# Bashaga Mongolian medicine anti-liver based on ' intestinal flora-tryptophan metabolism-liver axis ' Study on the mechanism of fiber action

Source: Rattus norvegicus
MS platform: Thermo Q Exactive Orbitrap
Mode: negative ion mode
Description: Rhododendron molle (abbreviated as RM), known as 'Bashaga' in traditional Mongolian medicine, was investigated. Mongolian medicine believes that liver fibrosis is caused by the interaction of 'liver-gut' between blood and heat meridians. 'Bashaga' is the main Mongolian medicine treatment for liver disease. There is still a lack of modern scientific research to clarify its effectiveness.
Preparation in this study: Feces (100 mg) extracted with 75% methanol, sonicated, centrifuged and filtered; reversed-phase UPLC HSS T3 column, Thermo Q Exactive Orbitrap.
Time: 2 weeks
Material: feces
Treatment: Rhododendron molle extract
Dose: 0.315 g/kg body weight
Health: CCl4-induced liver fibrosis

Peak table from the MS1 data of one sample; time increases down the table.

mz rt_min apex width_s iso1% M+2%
461.291 4.52 5.2e5 37 - -
256.061 4.52 4.5e5 9 - -
347.186 4.52 3.1e5 11 - -
343.119 4.52 2.8e5 13 - -
269.045 4.52 2.3e5 9 - -
551.098 4.52 1.7e5 9 - -
316.117 4.52 1.3e5 15 - -
259.181 4.52 1.2e5 24 - -
357.228 4.52 1.1e5 37 - -
524.286 4.52 1.1e5 24 - -
536.287 4.52 1.0e5 26 - -
463.270 4.52 9.6e4 35 - -
448.306 4.55 4.5e5 9 - -
519.333 4.55 4.1e5 19 39 -
465.287 4.55 2.6e5 17 - -
419.280 4.55 1.9e5 28 - -
537.379 4.55 1.6e5 11 - -
540.363 4.55 7.4e4 13 - -
578.228 4.59 4.9e5 9 27 -
177.055 4.59 4.0e5 6 - -
435.287 4.59 3.4e5 9 - -
507.332 4.59 3.2e5 100 - -
237.113 4.59 2.9e5 9 - -
489.286 4.59 2.6e5 65 42 -
331.122 4.59 2.5e5 11 - -
529.283 4.59 1.9e5 41 - -
613.218 4.59 1.9e5 9 - -
427.317 4.59 1.8e5 9 - -
555.297 4.59 1.8e5 37 - -
445.113 4.59 1.5e5 9 - -
530.334 4.59 1.4e5 28 - -
331.212 4.59 1.2e5 11 - -
529.247 4.59 1.0e5 17 - -
420.283 4.59 9.6e4 22 - -
749.215 4.59 8.9e4 13 - -
361.166 4.59 8.1e4 11 - -
407.157 4.59 7.8e4 11 - -
580.312 4.59 7.0e4 13 - -
479.265 4.59 5.8e4 19 - -
491.243 4.59 5.3e4 13 - -
420.130 4.63 4.7e5 6 - -
293.139 4.63 4.7e5 11 - -
553.210 4.63 4.2e5 11 24 -
327.123 4.63 4.1e5 9 - -
265.144 4.63 4.1e5 11 - -
371.244 4.63 4.0e5 48 23 -
528.317 4.63 4.0e5 13 - -
390.119 4.63 3.2e5 9 - -
377.200 4.63 3.1e5 17 - -
627.244 4.63 2.4e5 9 - -
374.104 4.63 2.0e5 22 46 -
115.039 4.63 2.0e5 11 - -
550.300 4.63 1.7e5 13 - -
439.179 4.63 1.3e5 30 - -
823.317 4.63 1.2e5 11 - -
549.343 4.63 1.2e5 26 - -
367.179 4.63 1.0e5 11 - -
505.354 4.63 1.0e5 15 - -
617.297 4.63 8.1e4 19 - -
405.192 4.63 7.9e4 11 - -
441.194 4.63 7.0e4 35 - -
473.275 4.63 5.6e4 17 - -
491.119 4.66 5.0e5 9 - -
361.202 4.66 3.4e5 11 - -
611.213 4.66 2.3e5 13 - -
163.039 4.66 1.9e5 15 - -
473.254 4.66 1.6e5 48 - -
499.237 4.66 1.0e5 17 - -
344.216 4.66 8.6e4 9 - -
553.320 4.70 2.6e5 46 - -
307.118 4.70 1.9e5 9 - -
615.282 4.70 1.2e5 11 - -
433.222 4.70 9.3e4 33 - -
467.241 4.70 9.0e4 13 - -
510.351 4.70 8.5e4 33 - -
239.128 4.70 8.4e4 22 - -
451.306 4.70 7.8e4 37 - -
497.221 4.70 7.5e4 15 - -
431.279 4.70 5.2e4 9 - -
500.297 4.73 5.6e5 9 35 -
542.315 4.73 3.5e5 11 - -
793.306 4.73 2.8e5 13 54 -
464.310 4.73 2.6e5 41 - -
224.826 4.73 2.1e5 46 - -
453.234 4.73 1.9e5 15 - -
539.268 4.73 1.9e5 50 - -
403.190 4.73 1.6e5 9 - -
547.294 4.73 1.6e5 19 - -
417.264 4.73 1.4e5 48 - -
508.336 4.73 1.2e5 70 - -
483.308 4.73 1.0e5 7 - -
207.930 4.73 7.5e4 63 - -
254.148 4.73 6.3e4 26 - -
425.167 4.73 5.9e4 15 - -
571.348 4.73 5.6e4 28 - -
373.169 4.77 5.0e5 15 21 -
361.114 4.77 4.2e5 15 - -
381.174 4.77 3.7e5 11 23 -
459.275 4.77 3.2e5 13 22 -
279.614 4.77 3.2e5 20 23 -
530.261 4.77 2.8e5 9 - -
224.803 4.77 2.5e5 43 - -
826.292 4.77 2.4e5 9 - -
335.223 4.77 2.1e5 20 - -
559.307 4.77 2.0e5 13 - -
589.301 4.77 1.9e5 6 - -
675.306 4.77 1.8e5 13 - -
399.238 4.77 1.4e5 48 - -
226.801 4.77 1.4e5 67 - -
551.303 4.77 1.2e5 39 - -
598.236 4.77 1.1e5 11 - -
557.312 4.77 1.1e5 31 - -
316.135 4.77 8.2e4 30 - -
316.739 4.77 7.2e4 20 - -
609.329 4.77 7.1e4 6 - -
369.091 4.81 3.2e5 9 - -
211.133 4.81 2.6e5 9 - -
462.322 4.81 2.5e5 13 28 -
554.348 4.81 2.5e5 9 - -
581.202 4.81 2.3e5 15 - -
693.256 4.81 2.2e5 9 - -
631.348 4.81 2.0e5 9 - -
359.280 4.81 1.9e5 15 - -
478.326 4.81 1.8e5 46 - -
406.190 4.81 1.6e5 9 - -
821.302 4.81 1.4e5 9 54 -
393.264 4.81 1.2e5 11 - -
375.217 4.81 1.1e5 9 - -
394.244 4.81 9.4e4 15 - -
494.357 4.81 6.9e4 9 - -
272.056 4.84 3.7e5 7 - -
526.247 4.84 2.4e5 7 - -
791.291 4.84 2.1e5 9 - -
549.253 4.84 1.9e5 11 - -
543.314 4.84 1.6e5 13 - -
159.877 4.84 1.3e5 147 - -
544.313 4.84 9.6e4 11 - -
523.236 4.84 6.9e4 11 - -
325.202 4.88 2.4e5 37 - -
299.186 4.88 2.1e5 9 - -
535.363 4.88 1.9e5 13 39 -
567.223 4.88 1.7e5 15 - -
685.253 4.88 1.6e5 11 - -
524.305 4.88 1.4e5 9 - -
593.334 4.88 1.4e5 13 - -
669.259 4.88 1.3e5 15 59 -
327.181 4.88 1.0e5 9 - -
559.348 4.88 8.4e4 20 - -
345.171 4.88 6.7e4 15 - -
219.845 4.88 5.0e4 39 - -
535.291 4.88 3.8e4 18 - -
365.233 4.91 5.3e5 9 - -
253.144 4.91 3.6e5 33 - -
539.229 4.91 2.8e5 11 - -
552.318 4.91 2.8e5 11 - -
535.273 4.91 2.3e5 15 - -
553.210 4.91 2.3e5 11 - -
815.567 4.91 1.7e5 9 - -
415.234 4.91 1.3e5 9 - -
451.216 4.91 9.2e4 13 - -
599.251 4.91 7.4e4 11 - -
567.354 4.91 5.2e4 22 - -
475.268 4.95 3.7e5 15 - -
369.137 4.95 2.4e5 13 - -
349.169 4.95 1.6e5 11 - -
287.092 4.95 9.0e4 9 - -
166.891 4.95 8.0e4 39 - -
354.237 4.95 6.6e4 15 - -
395.208 4.95 6.3e4 24 - -
431.280 4.95 4.9e4 22 - -
413.200 4.99 3.0e5 9 - -
466.300 4.99 2.4e5 11 41 -
443.257 4.99 1.4e5 9 - -
237.113 4.99 1.2e5 7 - -
470.275 4.99 1.2e5 11 - -
449.200 4.99 1.0e5 15 - -
391.249 4.99 8.7e4 9 - -
385.168 4.99 8.3e4 28 - -
176.836 4.99 7.3e4 22 - -
499.271 4.99 6.8e4 26 - -
541.374 4.99 6.2e4 33 - -
226.823 4.99 6.1e4 37 - -
515.321 4.99 5.6e4 18 - -
429.264 5.02 5.8e5 15 31 -
633.364 5.02 3.8e5 9 - -
343.212 5.02 3.4e5 13 - -
349.238 5.02 3.2e5 9 - -
293.139 5.02 3.0e5 13 - -
492.258 5.02 1.7e5 9 45 -
279.796 5.02 1.5e5 44 - -
569.239 5.02 1.2e5 11 - -
235.926 5.02 1.2e5 43 - -
297.170 5.02 1.1e5 11 - -
337.202 5.02 1.1e5 15 - -
306.815 5.02 8.9e4 20 - -
403.179 5.02 4.8e4 11 - -
285.207 5.06 3.2e5 9 - -
245.894 5.06 3.2e5 44 - -
720.357 5.06 1.9e5 9 - -
566.332 5.06 1.6e5 13 - -
